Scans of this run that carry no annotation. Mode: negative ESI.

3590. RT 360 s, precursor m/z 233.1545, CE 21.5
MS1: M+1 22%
{83.0488, 2},
{100.1182, 1},
{114.9620, 1},
{136.1231, 1},
{158.1829, 1},
{159.0640, 1},
{188.9418, 2},
{199.8776, 1},
{226.0840, 1},
{233.1543, 100}

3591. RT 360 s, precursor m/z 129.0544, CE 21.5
{85.0279, 71},
{99.9244, 100},
{129.0542, 77}

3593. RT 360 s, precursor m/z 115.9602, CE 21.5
{70.7261, 11},
{99.9244, 100},
{115.9581, 6}

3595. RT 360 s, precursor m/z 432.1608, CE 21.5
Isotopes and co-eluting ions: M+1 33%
{99.9803, 9},
{115.9195, 14},
{116.9269, 18},
{118.0586, 6},
{352.3943, 7},
{406.1810, 75},
{432.1610, 100}

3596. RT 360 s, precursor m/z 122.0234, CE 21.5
{50.4608, 7},
{57.0932, 8},
{59.8515, 7},
{64.1030, 8},
{69.7585, 33},
{69.7628, 63},
{94.0283, 34},
{122.0233, 100}

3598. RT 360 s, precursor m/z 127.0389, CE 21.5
{69.9913, 30},
{69.9954, 100},
{83.0487, 24},
{127.0385, 29}

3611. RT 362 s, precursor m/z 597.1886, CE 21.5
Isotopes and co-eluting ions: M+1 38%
{55.0042, 5},
{70.9349, 32},
{70.9381, 7},
{100.9324, 17},
{112.9842, 18},
{115.9194, 44},
{158.9744, 100},
{197.8507, 5},
{208.1385, 5},
{297.9164, 7}

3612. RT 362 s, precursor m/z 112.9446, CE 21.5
{68.9942, 100},
{69.0462, 3}

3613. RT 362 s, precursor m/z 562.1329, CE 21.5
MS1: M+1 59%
{82.0094, 12},
{99.9241, 65},
{116.9278, 15},
{136.8958, 11},
{137.8244, 12},
{158.9733, 28},
{199.8501, 53},
{200.8580, 100},
{277.2191, 12},
{389.3046, 13},
{403.1578, 49}

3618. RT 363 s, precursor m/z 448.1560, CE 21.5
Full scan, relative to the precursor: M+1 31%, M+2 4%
{70.0127, 6},
{70.0170, 5},
{99.9243, 64},
{100.9322, 13},
{115.9193, 33},
{144.9223, 44},
{403.1584, 100},
{404.1664, 7}

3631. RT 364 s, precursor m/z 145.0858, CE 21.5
{83.0488, 2},
{99.9242, 6},
{100.9322, 76},
{101.9321, 8},
{115.9193, 100},
{116.9195, 9},
{116.9273, 5}

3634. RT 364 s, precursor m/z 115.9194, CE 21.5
{70.3715, 2},
{99.9243, 10},
{115.9193, 100}

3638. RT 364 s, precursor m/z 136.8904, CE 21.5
{55.0672, 2},
{83.1008, 2},
{93.0332, 10},
{136.8905, 100}

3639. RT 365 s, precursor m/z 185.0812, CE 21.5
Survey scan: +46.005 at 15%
{70.9865, 19},
{70.9907, 24},
{123.0804, 17},
{125.0963, 17},
{140.8987, 47},
{141.0909, 100},
{156.8939, 70},
{162.9440, 7},
{185.0810, 82}

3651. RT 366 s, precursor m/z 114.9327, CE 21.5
{68.9942, 12},
{70.9130, 8},
{97.9299, 11},
{99.9243, 83},
{114.9327, 100}

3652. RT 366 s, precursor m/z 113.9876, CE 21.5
{59.0489, 3},
{68.9943, 100},
{69.9976, 80},
{97.9298, 35},
{113.9876, 17}

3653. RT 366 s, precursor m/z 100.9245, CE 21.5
{83.9291, 1},
{100.9246, 100}

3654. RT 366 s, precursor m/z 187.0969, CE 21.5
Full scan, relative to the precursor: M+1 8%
{53.0407, 2},
{97.9300, 2},
{98.9376, 3},
{99.9244, 3},
{113.9252, 3},
{115.9191, 3},
{125.0959, 49},
{142.8974, 6},
{143.8980, 8},
{158.8923, 9},
{159.8927, 10},
{187.0968, 100}

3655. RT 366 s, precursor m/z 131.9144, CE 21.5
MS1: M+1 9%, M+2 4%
{99.9243, 11},
{100.9321, 7},
{115.9194, 100}

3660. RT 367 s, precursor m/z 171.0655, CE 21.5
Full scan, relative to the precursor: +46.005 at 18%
{70.8962, 56},
{75.9807, 12},
{90.8614, 11},
{109.0644, 12},
{127.0753, 100},
{171.0654, 55}

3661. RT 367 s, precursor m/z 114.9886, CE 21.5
{68.9943, 11},
{97.9299, 10},
{99.9243, 100}

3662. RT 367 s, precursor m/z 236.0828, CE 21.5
{59.0386, 10},
{87.9237, 13},
{91.9298, 31},
{103.9188, 59},
{104.9267, 12},
{107.9248, 15},
{145.9299, 21},
{176.0241, 93},
{178.0402, 100},
{179.9548, 13},
{190.9278, 26},
{236.0830, 28}

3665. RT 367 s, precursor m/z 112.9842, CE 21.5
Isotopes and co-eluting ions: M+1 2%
{68.9942, 100},
{112.9842, 9}

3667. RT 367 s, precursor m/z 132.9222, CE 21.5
{100.9321, 10},
{115.9193, 100},
{116.9194, 3},
{132.9221, 19}

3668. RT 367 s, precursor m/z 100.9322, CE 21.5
{99.9243, 31},
{100.8955, 1},
{100.9023, 1},
{100.9246, 29},
{100.9322, 100},
{100.9650, 1},
{101.0233, 1}

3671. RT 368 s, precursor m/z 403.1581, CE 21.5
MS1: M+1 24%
{100.9327, 1},
{115.9193, 2},
{390.0468, 1},
{403.1581, 100}

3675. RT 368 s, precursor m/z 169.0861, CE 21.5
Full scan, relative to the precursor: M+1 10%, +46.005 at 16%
{71.0486, 10},
{97.0640, 3},
{111.9687, 3},
{125.0592, 6},
{125.0958, 100},
{135.1074, 3},
{169.0858, 36}

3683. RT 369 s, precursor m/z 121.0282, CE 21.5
{54.0620, 1},
{65.0836, 1},
{94.0283, 3},
{100.9246, 2},
{121.0282, 100}

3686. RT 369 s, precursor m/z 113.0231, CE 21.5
{68.9942, 100}

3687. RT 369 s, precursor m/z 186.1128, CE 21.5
{115.9194, 4},
{125.0959, 61},
{139.8885, 4},
{142.0942, 6},
{142.8966, 5},
{158.8927, 10},
{169.0860, 4},
{186.1126, 100}

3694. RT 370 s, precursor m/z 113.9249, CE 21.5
{63.0068, 1},
{68.9943, 27},
{69.9976, 23},
{71.0891, 5},
{97.9298, 10},
{113.9249, 100}

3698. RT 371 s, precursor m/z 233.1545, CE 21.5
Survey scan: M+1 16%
{50.0146, 1},
{83.0484, 1},
{98.1156, 1},
{133.8920, 1},
{188.9427, 1},
{233.1543, 100}

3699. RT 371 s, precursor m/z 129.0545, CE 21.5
{79.0003, 37},
{85.0280, 100},
{99.9243, 99},
{129.0540, 81}

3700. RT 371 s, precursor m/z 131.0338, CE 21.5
{85.0642, 12},
{87.0437, 21},
{98.9376, 5},
{99.9245, 33},
{113.0222, 4},
{113.9249, 100},
{131.0334, 10}

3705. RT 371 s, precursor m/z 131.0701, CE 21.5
{59.0123, 4},
{63.0680, 4},
{85.0645, 11},
{87.0436, 22},
{98.9375, 6},
{99.9244, 55},
{113.0234, 5},
{113.9249, 100},
{131.0704, 23}

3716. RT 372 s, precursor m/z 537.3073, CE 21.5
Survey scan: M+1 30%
{101.0594, 29},
{150.1138, 7},
{157.1225, 19},
{273.1341, 10},
{289.2472, 7},
{435.2389, 100},
{444.9297, 7}

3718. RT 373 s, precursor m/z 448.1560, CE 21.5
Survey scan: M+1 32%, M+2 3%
{99.9244, 65},
{100.9321, 17},
{115.9193, 31},
{144.9222, 42},
{403.1580, 100},
{404.1661, 7}

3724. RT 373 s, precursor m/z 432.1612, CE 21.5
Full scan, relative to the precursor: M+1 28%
{56.0316, 8},
{57.9906, 8},
{115.9195, 15},
{116.9273, 10},
{132.9283, 8},
{280.9825, 9},
{388.1741, 13},
{406.1815, 97},
{432.1609, 100}

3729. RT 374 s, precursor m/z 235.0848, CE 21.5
{90.9318, 58},
{103.9187, 46},
{145.0156, 100},
{146.9582, 48},
{173.0098, 22},
{179.0190, 25}

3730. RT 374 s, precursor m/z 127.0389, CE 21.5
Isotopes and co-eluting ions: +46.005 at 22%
{62.4736, 15},
{70.5666, 100},
{70.6321, 14},
{83.0486, 58},
{127.0387, 25}

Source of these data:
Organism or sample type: Solanum lycopersicum
Mass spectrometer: Thermo Q Exactive Plus Orbitrap
Extract: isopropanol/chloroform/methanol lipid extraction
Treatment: hypoxia (48 h waterlogging)
Strain: Moneymaker
Method: C30 reversed phase, negative mode
Material: roots
Sample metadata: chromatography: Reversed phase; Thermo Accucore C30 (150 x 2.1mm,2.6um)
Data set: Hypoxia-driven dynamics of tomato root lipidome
